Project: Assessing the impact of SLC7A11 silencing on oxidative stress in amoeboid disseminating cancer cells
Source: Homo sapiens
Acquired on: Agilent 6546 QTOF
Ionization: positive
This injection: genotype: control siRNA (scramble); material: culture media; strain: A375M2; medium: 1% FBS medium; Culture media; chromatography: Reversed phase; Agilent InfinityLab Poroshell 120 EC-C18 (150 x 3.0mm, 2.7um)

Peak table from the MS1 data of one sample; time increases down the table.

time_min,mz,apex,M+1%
0.47,962.723,8.8e3,-
0.47,103.955,7.4e3,-
0.50,956.714,1.3e4,-
0.52,531.405,2.8e4,37
0.54,354.859,6.3e3,-
0.55,923.006,7.2e3,-
0.55,1308.660,5.5e3,-
0.57,176.979,3.3e4,-
0.57,918.768,2.1e4,-
0.57,1094.731,1.7e4,15
0.57,567.846,5.7e3,-
0.59,528.896,1.5e4,-
0.59,704.859,8.5e3,-
0.59,1308.639,8.4e3,-
0.59,1270.693,8.2e3,-
0.59,1080.768,5.6e3,-
0.60,1078.763,1.5e4,-
0.60,581.807,1.3e4,-
0.60,904.780,1.2e4,-
0.60,766.765,9.6e3,-
0.60,1118.690,8.9e3,-
0.60,1430.689,5.7e3,-
0.62,742.805,3.7e4,-
0.62,728.817,1.5e4,-
0.62,1078.761,1.3e4,-
0.62,590.801,9.8e3,-
0.64,552.854,4.0e4,6
0.64,550.872,3.6e4,9
0.64,942.728,7.9e3,-
0.64,1468.635,7.4e3,26
0.64,926.758,7.3e3,-
0.65,1080.742,1.2e4,-
0.65,1132.676,9.0e3,-
0.65,1254.726,8.4e3,-
0.65,1276.704,7.9e3,28
0.65,1490.614,6.5e3,-
0.65,568.845,6.1e3,-
0.67,880.821,7.7e3,-
0.67,757.769,6.2e3,-
0.67,110.939,5.9e3,-
0.67,1056.784,5.6e3,-
0.69,726.837,2.2e4,-
0.69,902.799,1.5e4,-
0.69,1116.708,1.5e4,-
0.70,750.796,7.1e3,-
0.70,926.780,5.5e3,-
0.72,940.746,1.7e4,-
0.72,252.142,1.6e4,-
0.72,1102.719,7.4e3,-
0.74,376.892,3.8e4,-
0.74,1292.672,1.2e4,22
0.74,1452.668,6.9e3,-
0.74,358.881,5.9e3,-
0.77,405.844,1.0e4,-
0.79,158.968,3.1e4,-
0.79,198.961,1.4e4,-
0.79,924.781,1.3e4,16
0.80,1100.742,1.1e4,-
0.85,922.004,2.8e4,-
0.85,372.869,2.7e4,-
0.85,574.834,9.0e3,-
0.85,1122.725,5.6e3,30
0.87,391.883,7.1e3,-
0.90,748.819,1.4e4,-
0.92,770.804,6.4e3,-
0.95,572.857,1.7e4,-
0.95,1138.690,8.5e3,-
0.95,1118.694,5.5e3,-
0.97,396.895,2.0e4,-
0.97,962.739,7.7e3,-
0.97,1314.651,6.4e3,-
0.99,392.883,7.0e3,-
1.04,1100.744,8.4e3,-
1.05,356.892,9.2e3,-
1.05,946.763,7.5e3,-
1.05,394.872,7.5e3,-
1.07,198.961,1.2e4,-
1.10,764.785,2.2e4,-
1.10,962.729,1.0e4,-
1.10,770.800,7.4e3,-
1.10,978.693,7.4e3,-
1.15,181.930,6.1e3,-
1.17,375.903,1.0e4,-
1.20,419.085,5.9e3,-
1.20,182.926,5.9e3,-
1.22,594.839,9.7e3,-
1.22,946.769,5.5e3,-
1.24,984.710,5.4e3,-
1.27,786.766,1.1e4,-
1.27,398.873,9.9e3,-
1.29,214.926,2.0e4,-
1.30,196.916,1.6e4,-
1.30,102.942,1.1e4,-
1.32,588.823,2.9e4,-
1.35,978.694,7.0e3,-
1.37,121.050,3.9e4,-
1.37,180.929,3.1e4,-
1.42,610.805,1.5e4,-
1.42,200.899,6.1e3,-
1.45,808.747,6.2e3,-
1.47,802.731,8.0e3,-
1.49,220.934,3.6e4,-
1.49,206.928,5.7e3,-
1.59,418.877,9.9e3,-
1.60,201.101,7.9e3,-
1.60,197.923,6.9e3,-
1.62,202.923,1.6e4,-
1.62,224.886,5.5e3,-
1.64,396.885,1.1e4,25
1.84,200.928,9.1e3,-
1.86,214.926,2.2e4,-
1.86,406.852,8.3e3,-
1.87,414.839,9.3e3,-
1.89,824.713,5.7e3,-
1.89,440.859,5.5e3,-
1.94,632.786,8.3e3,-
1.97,410.816,1.1e4,-
2.01,376.903,5.5e3,-
2.09,218.938,1.9e4,-
2.11,642.736,6.3e3,-
2.14,420.854,5.4e3,-
2.14,642.739,5.4e3,-
2.17,230.889,1.2e4,-
2.19,434.843,2.1e4,-
2.19,396.885,8.6e3,-
2.19,212.879,7.7e3,-
2.19,236.909,7.2e3,-
2.22,198.918,6.0e3,-
2.24,648.751,6.6e3,-
2.27,590.802,5.7e3,-
2.31,394.850,8.3e3,-
2.34,246.933,1.2e4,-
2.36,626.769,1.0e4,-
2.37,278.905,7.6e3,-
2.39,444.799,7.2e3,-
2.39,818.698,5.5e3,-
2.41,304.885,7.1e3,-
2.41,198.961,5.6e3,-
2.41,271.915,5.5e3,-
2.42,396.896,8.8e3,-
2.42,376.902,7.5e3,-
2.44,258.881,8.0e3,-
2.46,764.785,5.7e3,-
2.46,654.770,5.6e3,-
2.54,959.960,5.8e3,-
2.56,374.915,9.9e3,-
2.56,242.916,9.6e3,-
2.59,456.825,1.2e4,-
2.59,776.243,7.3e3,39
2.61,426.200,1.4e4,-
2.61,300.644,1.2e4,26
2.61,158.080,6.7e3,-
2.62,642.736,6.6e3,-
2.62,206.929,5.8e3,-
2.62,398.593,5.5e3,-
2.64,439.212,2.2e4,27
2.64,614.295,2.2e4,38
2.66,291.639,8.6e3,42
2.67,218.888,1.1e4,-
2.67,450.809,1.1e4,-
2.67,177.094,5.4e3,-
2.69,185.892,1.2e4,-
2.71,126.936,3.2e4,-
2.71,118.947,2.8e4,-
2.71,109.942,2.6e4,-
2.71,224.885,1.8e4,-
2.71,233.890,1.8e4,-
2.71,100.963,1.6e4,-
2.71,216.897,1.3e4,-
2.71,340.845,1.2e4,-
2.71,225.902,1.2e4,-
2.71,302.891,1.2e4,-
2.71,512.778,1.1e4,-
2.71,244.875,1.1e4,-
2.71,466.773,1.0e4,-
2.71,320.850,8.6e3,-
2.71,359.818,8.1e3,-
2.71,126.127,7.0e3,-
2.71,458.784,6.2e3,-
2.71,304.873,6.0e3,-
2.71,252.872,6.0e3,-
2.71,176.909,5.9e3,-
2.71,351.830,5.6e3,-
2.72,174.877,3.9e4,-
2.72,252.864,3.8e4,-
2.72,145.909,1.9e4,-
2.72,168.912,1.6e4,-
2.72,366.843,1.6e4,20
2.72,236.886,1.3e4,-
2.72,320.838,1.0e4,-
2.72,496.801,9.0e3,-
2.72,302.862,8.1e3,-
2.72,137.920,7.9e3,-
2.72,158.899,7.7e3,-
2.72,317.843,6.8e3,-
2.72,158.882,5.6e3,-
2.72,393.807,5.6e3,-
2.74,202.899,2.6e4,21
2.74,267.877,2.3e4,18
2.74,210.888,2.2e4,-
2.74,382.821,1.9e4,-
2.74,275.866,1.6e4,-
2.74,160.923,1.2e4,30
2.74,336.816,8.5e3,-
2.74,309.854,6.9e3,-
2.74,268.876,5.8e3,-
2.76,450.796,1.3e4,22
2.76,332.856,1.2e4,27
2.76,111.009,1.1e4,-
2.76,194.910,1.1e4,36
2.76,216.920,1.0e4,-
2.76,216.913,1.0e4,-
2.76,397.835,7.7e3,-
2.77,259.889,1.5e4,34
2.77,329.897,9.3e3,-
2.77,434.818,9.2e3,-
2.77,202.932,8.6e3,-
2.79,474.830,3.3e4,12
2.79,218.909,2.7e4,-
2.79,144.909,9.8e3,-
2.79,282.903,8.0e3,-
2.79,203.222,7.4e3,-
2.79,112.922,7.0e3,-
2.79,203.898,6.2e3,-
2.79,254.896,5.9e3,-
2.81,264.147,2.2e4,18
2.81,154.949,1.8e4,14
2.81,588.810,1.7e4,30
2.81,316.878,9.5e3,-
2.81,185.960,6.7e3,-
2.81,718.767,5.9e3,-
2.81,125.940,5.6e3,-
2.82,572.832,1.6e4,35
2.82,109.962,1.1e4,-
2.82,112.006,1.1e4,-
2.82,182.970,1.0e4,-
2.82,414.881,1.0e4,30
2.82,314.916,6.8e3,-
2.82,580.752,6.2e3,-
2.82,222.906,5.4e3,-
2.84,108.961,4.0e4,-
2.84,215.920,2.0e4,-
2.84,138.972,1.9e4,-
2.84,312.919,1.6e4,-
2.84,266.914,1.5e4,-
2.84,110.959,1.4e4,-
2.84,324.867,1.2e4,-
2.84,556.855,8.5e3,54
2.84,389.846,6.9e3,-
2.84,564.773,6.1e3,-
2.84,300.901,6.1e3,-
2.84,702.789,5.9e3,51
2.84,260.888,5.5e3,-
2.86,170.927,3.5e4,-
2.86,183.962,3.3e4,-
2.86,124.939,3.3e4,-
2.86,442.876,2.9e4,42
2.86,204.097,1.8e4,-
2.86,407.186,1.7e4,26
2.86,330.894,9.3e3,-
2.86,426.898,7.9e3,-
2.86,398.903,7.5e3,41
2.86,313.919,6.2e3,-
2.86,368.876,5.8e3,-
2.86,284.924,5.7e3,-
2.87,129.138,1.6e4,-
2.87,112.111,1.1e4,-
2.87,127.909,9.9e3,-
2.87,186.921,8.9e3,-
2.87,352.898,8.2e3,-
2.87,186.086,7.8e3,-
2.87,238.918,7.0e3,-
2.87,158.927,6.8e3,-
2.87,350.866,6.4e3,-
2.87,251.900,5.5e3,-
2.89,299.038,3.1e4,-
2.89,130.085,2.4e4,-
2.89,315.016,2.3e4,-
2.89,185.059,1.7e4,-
2.91,204.896,3.9e4,-
2.91,334.852,3.0e4,-
2.91,350.830,3.0e4,-
2.91,176.883,2.4e4,-
2.91,318.875,1.3e4,-
2.91,188.918,1.0e4,-
2.91,170.944,8.4e3,-
2.91,448.831,8.3e3,-
2.92,136.921,1.8e4,-
2.92,288.859,9.3e3,-
2.92,147.112,8.4e3,-
2.92,283.026,8.3e3,-
2.92,356.847,8.1e3,-
2.92,272.881,7.2e3,-
2.92,340.870,5.4e3,-
2.94,226.890,1.2e4,-
2.94,430.790,9.8e3,-
2.94,362.803,8.5e3,-
2.94,414.814,6.1e3,-
2.96,300.833,2.9e4,-
2.96,306.850,2.7e4,-
2.96,368.820,2.4e4,-
2.96,352.843,1.1e4,-
2.96,436.806,8.1e3,-
2.96,180.893,6.4e3,-
2.97,221.123,2.6e4,-
2.97,246.118,2.3e4,-
2.97,424.834,5.9e3,-
2.99,294.876,1.5e4,-
2.99,362.863,8.8e3,-
2.99,350.890,7.4e3,-
2.99,232.906,6.6e3,-
3.01,288.920,3.5e4,-
3.01,220.933,1.5e4,-
3.01,389.020,1.4e4,-
3.01,158.963,9.7e3,-
3.01,424.894,7.7e3,-
3.01,248.880,7.6e3,-
3.01,272.943,6.8e3,-
3.01,237.068,6.5e3,-
3.01,253.046,5.8e3,-
3.01,316.868,5.7e3,-
3.02,164.929,1.9e4,-
3.02,186.911,1.4e4,-
3.02,216.921,1.0e4,-
3.02,218.918,5.8e3,-
3.14,582.270,2.6e4,23
3.14,600.280,1.1e4,-
3.16,189.159,6.6e3,-
3.16,216.921,5.9e3,-
3.17,280.091,2.8e4,-
3.17,221.017,1.1e4,-
3.17,359.090,1.1e4,-
3.17,200.039,8.8e3,-
3.17,207.013,7.9e3,-
3.17,299.042,6.7e3,-
3.19,164.028,2.7e4,-
3.19,197.100,1.2e4,-
3.19,104.992,7.8e3,-
3.21,175.118,2.7e4,8
3.21,116.070,6.8e3,-
3.21,130.097,6.4e3,-
3.22,169.057,1.1e4,-
3.24,239.105,8.0e3,-
3.29,205.067,2.3e4,-
3.31,140.068,3.9e4,6
3.34,214.005,1.2e4,-
3.34,263.145,1.0e4,12
3.34,271.964,6.8e3,12
3.36,685.279,3.3e4,28
3.36,137.070,2.8e4,11
3.36,510.195,1.3e4,19
3.36,219.025,1.0e4,-
3.36,192.023,6.3e3,-
3.37,103.038,1.3e4,-
3.37,707.260,1.2e4,34
3.37,102.091,1.1e4,-
3.37,176.091,8.1e3,-
3.37,332.093,6.9e3,-
3.37,354.075,5.8e3,-
3.41,265.110,2.6e4,15
3.41,203.014,2.1e4,-
3.41,126.036,1.5e4,16
3.41,164.029,9.0e3,-
3.41,224.084,6.3e3,22
3.42,112.021,1.4e4,-
3.42,328.042,1.2e4,16
3.42,423.062,1.1e4,13
3.42,306.060,1.1e4,-
3.42,181.032,9.8e3,-
3.42,123.080,9.6e3,16
3.42,256.819,8.9e3,-
3.42,381.077,8.9e3,-
3.42,138.906,5.9e3,-
3.42,312.951,5.8e3,-
3.44,158.996,8.4e3,-
3.44,254.822,7.1e3,-
3.46,136.047,3.8e4,5
3.46,316.110,9.9e3,-
3.46,129.065,9.3e3,-
3.46,164.929,8.4e3,-
3.47,191.039,2.6e4,-
3.49,176.040,8.5e3,-
3.49,160.096,8.2e3,-
3.49,264.897,7.8e3,-
3.51,154.058,3.5e4,8
3.51,160.033,1.0e4,-
3.51,138.053,9.0e3,-
3.51,164.919,8.9e3,-
3.52,551.964,2.5e4,19
3.52,529.982,2.0e4,19
3.52,573.945,1.9e4,-
3.52,595.927,1.2e4,-
3.52,342.063,1.2e4,-
3.52,320.081,9.8e3,-
3.52,244.078,9.6e3,-
3.52,567.929,7.7e3,-
3.54,298.099,2.5e4,-
3.54,493.038,2.2e4,21
3.54,515.020,1.6e4,-
3.54,585.114,1.2e4,-
